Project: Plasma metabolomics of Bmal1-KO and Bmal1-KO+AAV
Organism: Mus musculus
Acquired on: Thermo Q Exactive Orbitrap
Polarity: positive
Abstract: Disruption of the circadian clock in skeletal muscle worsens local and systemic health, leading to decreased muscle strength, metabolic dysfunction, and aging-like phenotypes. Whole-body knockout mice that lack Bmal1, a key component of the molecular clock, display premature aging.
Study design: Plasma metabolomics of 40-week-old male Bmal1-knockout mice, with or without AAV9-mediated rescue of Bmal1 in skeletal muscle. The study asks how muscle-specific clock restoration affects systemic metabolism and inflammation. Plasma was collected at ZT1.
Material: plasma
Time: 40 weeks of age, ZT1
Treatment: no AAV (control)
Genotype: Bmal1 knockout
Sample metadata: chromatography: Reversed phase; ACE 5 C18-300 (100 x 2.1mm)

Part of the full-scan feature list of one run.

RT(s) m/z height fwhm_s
536 130.123 1.6e5 3
537 230.078 1.3e5 3
537 415.729 1.2e5 3
538 166.086 5.6e5 3
538 162.091 4.0e5 3
538 120.081 3.7e5 3
538 190.086 1.9e5 3
538 107.070 4.4e5 3
538 180.159 1.9e5 3
538 208.190 3.4e5 3
538 89.060 1.9e5 4
539 146.060 4.3e5 3
539 245.128 2.5e5 3
539 91.028 1.5e5 142
539 165.091 1.3e5 4
539 81.521 3.2e5 9
539 132.102 1.3e5 2
540 279.075 3.2e5 3
541 260.185 1.6e5 2
541 197.117 1.8e5 3
543 130.065 2.7e5 3
543 255.073 1.1e5 3
543 218.138 1.5e5 3
544 179.063 1.1e5 4
544 224.037 6.6e5 2
544 246.019 3.6e5 3
544 238.107 8.7e5 3
544 186.148 1.4e5 3
544 192.101 1.2e5 3
545 162.055 5.3e5 2
546 101.024 1.3e5 3
547 217.106 7.8e5 4
547 239.088 5.1e5 3
547 262.164 1.9e5 3
547 234.133 1.4e5 3
547 186.112 1.0e5 3
547 165.054 3.7e5 3
547 147.044 1.5e5 3
547 271.114 1.1e5 4
549 375.728 1.3e5 3
549 498.279 1.1e5 3
549 325.204 1.9e5 3
550 252.158 1.9e5 3
550 153.054 2.1e5 4
551 423.210 5.5e5 2
552 239.138 2.3e5 2
553 201.184 1.3e5 3
554 230.078 5.1e5 3
554 105.070 4.0e5 3
554 133.065 2.5e5 3
554 76.040 1.5e5 3
554 190.086 1.1e5 3
554 144.038 2.3e5 3
555 202.122 1.7e5 4
556 178.086 4.1e5 3
557 132.081 1.9e5 3
557 81.521 3.3e5 3
558 294.169 3.3e5 2
559 201.112 1.9e5 3
559 197.117 1.4e5 4
559 438.158 2.1e5 2
561 253.144 3.2e5 3
562 292.151 1.1e5 3
562 247.107 9.1e5 3
562 252.159 4.2e5 3
562 195.065 3.4e5 3
562 177.054 2.1e5 3
562 210.059 2.1e5 3
563 316.138 6.2e5 3
563 263.091 1.6e5 3
563 321.094 1.6e5 3
563 198.551 1.1e5 3
563 265.081 1.8e5 3
564 171.101 8.0e5 3
564 189.112 5.9e5 3
564 125.096 4.7e5 4
565 155.059 1.4e5 3
565 130.065 2.1e5 3
565 160.075 1.4e5 3
565 188.070 1.4e5 3
565 134.071 1.1e5 3
565 81.521 2.9e5 2
565 163.544 1.4e5 3
565 293.076 1.2e5 3
565 152.036 1.2e5 3
565 277.117 1.5e5 3
565 146.060 1.3e5 3
568 188.128 2.7e5 3
568 195.099 1.2e5 4
568 148.075 4.3e5 3
569 173.117 2.2e5 4
569 109.101 3.6e5 5
570 239.161 2.1e5 5
570 220.136 1.5e5 2
571 183.078 1.4e5 6
571 157.122 3.4e5 5
571 179.104 1.2e5 5
571 660.021 1.8e5 3
571 247.000 1.7e5 3
571 323.036 1.1e5 3
572 436.159 7.2e5 3
572 243.101 5.0e5 3
572 81.521 3.4e5 7
572 441.114 1.7e5 3
572 419.132 1.3e5 3
572 383.111 1.5e5 3
573 103.054 1.3e5 3
573 479.752 5.6e5 3
573 188.128 4.3e5 3
573 228.062 2.7e5 3
573 958.498 1.1e5 3
574 159.065 1.1e5 5
574 265.142 1.1e5 3
575 251.161 1.2e5 3
575 211.169 1.1e5 3
576 625.335 1.3e5 3
576 239.138 2.4e5 3
576 422.547 1.1e5 3
577 247.107 2.1e5 3
578 198.148 1.1e5 3
580 81.521 3.3e5 5
581 239.125 1.1e5 7
581 218.211 6.5e5 3
581 188.128 1.5e5 3
583 141.091 7.1e5 7
585 201.112 1.2e5 3
585 122.547 5.2e5 1
585 81.521 3.6e5 3
587 200.128 8.4e5 3
588 81.521 3.4e5 5
588 286.200 1.1e5 3
590 161.096 1.3e5 4
591 178.035 1.4e5 7
592 200.128 8.7e5 3
592 125.096 4.7e5 4
592 367.021 1.3e5 4
592 243.101 1.1e5 3
592 340.084 1.1e5 3
593 143.106 4.7e5 4
593 81.521 3.6e5 2
594 230.174 1.3e5 5
595 202.143 1.3e5 5
595 207.099 1.1e5 5
595 185.117 3.9e5 6
595 167.106 2.8e5 7
595 111.081 3.8e5 7
596 81.521 3.3e5 2
596 286.200 1.5e5 3
596 261.112 1.1e5 3
597 233.078 4.7e5 3
597 149.059 2.3e5 3
597 253.179 1.8e5 11
597 135.080 5.4e5 3
597 211.096 1.5e5 3
597 107.049 1.2e5 4
600 215.127 1.8e5 3
600 526.287 1.1e5 3
600 788.927 1.9e5 3
601 81.521 3.6e5 5
601 203.127 2.5e5 3
602 536.294 2.7e5 3
602 130.065 2.7e5 3
602 738.403 2.5e5 3
602 492.604 1.1e5 3
603 153.127 3.5e5 4
603 687.879 4.8e5 3
604 81.521 4.0e5 2
604 688.882 1.8e5 3
604 175.169 1.7e5 3
604 157.158 1.3e5 3
604 535.034 1.5e5 3
605 231.076 2.5e5 3
605 349.236 2.3e5 3
606 81.521 3.1e5 1
606 200.200 1.3e5 3
607 293.076 2.3e5 3
608 143.064 2.4e5 3
608 141.127 2.2e5 10
608 222.146 1.0e5 7
609 201.111 1.1e5 4
609 183.101 3.1e5 3
610 81.521 3.6e5 1
610 279.157 2.6e5 3
610 199.132 2.5e5 7
610 223.049 2.2e5 3
610 197.117 1.3e5 4
610 151.544 2.8e5 4
610 91.054 2.7e5 3
610 629.204 2.1e5 2
610 208.059 1.6e5 3
610 165.550 1.0e5 3
610 248.052 6.8e5 2
610 162.054 4.6e5 3
610 152.560 3.5e5 3
610 88.076 3.3e5 1
610 118.065 2.6e5 3
610 245.043 2.6e5 2
610 563.258 1.7e5 1
610 252.156 1.4e5 2
610 131.030 1.0e5 1
611 607.222 9.3e5 2
611 153.026 7.5e5 4
611 585.240 5.3e5 2
611 326.096 3.0e5 3
611 107.049 3.0e5 3
611 327.191 2.9e5 3
611 200.164 1.9e5 8
611 230.174 1.6e5 3
611 150.522 1.2e5 3
611 601.205 1.1e5 3
611 77.039 1.1e5 3
611 888.345 1.0e5 2
611 201.055 1.0e5 3
611 164.069 1.9e5 3
611 882.331 1.1e5 2
611 310.200 3.5e5 3
611 151.111 2.3e5 45
611 212.165 1.4e5 3
611 286.201 1.1e5 3
611 140.036 1.9e5 3
611 185.153 1.7e5 4
612 84.064 1.6e5 5
612 155.106 6.9e5 4
612 221.091 4.5e5 3
612 216.195 3.7e5 2
612 203.081 3.6e5 3
612 247.070 1.7e5 3
612 213.148 1.4e5 4
612 265.081 6.5e5 2
612 169.122 3.5e5 11
612 209.114 3.0e5 2
612 238.177 2.0e5 2
613 157.122 5.1e5 5
613 187.132 4.2e5 3
613 123.117 2.0e5 12
613 202.143 7.7e5 3
613 88.076 4.4e5 83
613 81.521 4.0e5 4
613 156.138 1.9e5 3
613 114.128 1.1e5 2
614 160.133 1.2e5 2
615 192.047 1.4e5 3
616 81.521 3.3e5 2
616 195.137 4.3e5 3
616 135.117 2.0e5 3
617 257.222 1.0e5 3
617 279.204 1.0e5 3
617 81.521 3.5e5 2
618 255.064 1.1e5 3
620 143.997 1.4e5 81
621 81.521 3.8e5 3
622 191.164 3.3e5 3
622 213.146 2.5e5 3
622 81.521 3.8e5 2
623 82.538 6.7e5 83
624 171.137 8.1e5 4
624 193.120 2.0e5 3
625 81.521 3.6e5 2
626 81.521 3.5e5 1
628 81.521 3.8e5 3
629 130.050 1.3e5 3
631 288.216 2.5e5 3
631 81.521 3.8e5 2
631 202.143 1.8e5 3
632 193.120 1.3e5 4
632 237.147 1.1e5 5
634 310.200 2.9e5 3
635 156.042 4.8e5 80
635 73.532 1.1e5 82
636 217.143 3.0e5 3
636 199.132 2.0e5 4
638 81.521 4.1e5 3
638 224.127 1.4e5 5
638 229.143 2.2e5 4
639 123.080 2.8e5 5
639 203.091 1.9e5 3
639 211.132 1.1e5 14
639 157.050 1.0e5 3
639 299.109 7.2e5 3
639 277.127 5.2e5 3
639 322.185 1.4e5 3
639 167.143 1.1e5 6
640 213.148 6.7e5 3
640 231.158 1.6e5 3
640 248.185 1.5e5 3
640 253.141 2.0e5 4
640 227.200 1.5e5 3
640 267.192 1.2e5 3
641 155.106 6.8e5 5
642 226.179 8.6e5 3
642 266.172 3.5e5 3
643 172.075 3.5e5 3
643 189.078 2.1e5 3
644 241.179 1.3e5 3
644 223.169 2.3e5 3
644 259.190 1.1e5 3
646 81.521 3.8e5 3
647 334.237 1.2e5 3
647 149.059 1.6e5 4
647 227.163 2.5e5 3
647 230.174 1.1e5 5
650 237.086 1.6e5 3
651 81.521 4.3e5 5
651 167.070 4.5e5 3
652 199.180 1.2e5 3
652 232.190 1.3e5 3
653 81.521 4.1e5 5
654 130.050 3.8e5 3
654 201.148 4.3e5 3
654 248.131 1.6e5 3
655 223.130 1.1e5 3
655 224.127 6.1e5 3
656 211.096 6.8e5 3
657 268.224 1.4e5 3
657 109.065 1.2e5 5
658 81.521 4.1e5 5
658 327.140 1.1e5 3
658 228.159 1.4e5 3
659 199.132 1.5e5 8
659 202.216 2.7e5 3
660 237.123 1.5e5 3
661 201.148 1.6e5 3
662 91.028 1.5e5 84
662 209.117 1.4e5 3
662 254.135 2.9e5 3
663 81.521 4.4e5 2
663 126.555 1.6e5 3
663 123.040 1.4e5 83
663 112.076 5.2e5 3
663 86.097 3.7e5 3
663 158.081 3.5e5 3
663 147.068 1.5e5 3
663 135.560 2.4e5 3
663 276.117 1.9e5 3
664 135.101 1.6e5 326
664 81.521 4.5e5 2
665 169.122 3.9e5 4
665 261.109 2.0e5 4
666 331.247 3.8e5 3
666 295.226 3.0e5 3
667 353.229 1.2e5 3
667 262.237 1.1e5 3
668 269.210 1.3e5 3
668 104.107 2.1e5 3
668 167.143 1.5e5 5
668 231.158 4.5e5 3
668 346.167 3.3e5 3
668 512.334 2.9e5 3
670 81.521 4.6e5 7
670 213.148 2.7e5 5
670 95.044 2.1e5 184
670 235.130 1.2e5 4
670 230.174 1.0e5 4
672 314.231 1.0e5 3
672 261.109 3.5e5 3
672 163.075 1.6e5 4
673 239.127 1.7e5 4
673 331.247 5.9e5 3
673 94.546 1.8e5 83
673 155.143 1.7e5 15
673 313.236 1.5e5 3
673 295.226 1.4e5 3
673 353.229 1.4e5 3
674 243.158 1.6e5 3
675 185.153 8.8e5 3
675 327.140 1.8e5 3
675 181.158 1.4e5 3
675 202.180 1.0e5 3
675 192.138 5.9e5 3
675 207.135 2.5e5 3
675 239.088 1.1e5 82
675 195.174 2.0e5 3
675 235.168 1.9e5 31
675 177.163 1.5e5 3
676 81.521 4.5e5 7
676 231.137 2.4e5 3
677 181.085 4.7e5 4
677 209.091 1.8e5 3
678 253.081 2.1e5 3
678 373.273 1.2e5 3
678 135.080 1.6e5 5
679 457.330 1.2e5 5
680 223.063 1.2e5 3
680 81.521 4.2e5 4
680 134.045 2.0e5 3
681 223.132 1.2e5 3
681 203.200 2.4e5 3
681 185.190 1.3e5 3
681 272.185 2.0e5 5
683 183.138 2.2e5 11
683 245.117 1.1e5 3
684 101.071 1.6e5 82
686 122.547 4.6e5 34
686 81.521 4.4e5 4
687 228.159 4.0e5 3
687 201.184 3.4e5 3
687 237.146 2.5e5 4
687 197.153 2.0e5 5
687 134.045 1.8e5 3
688 266.151 2.2e5 11
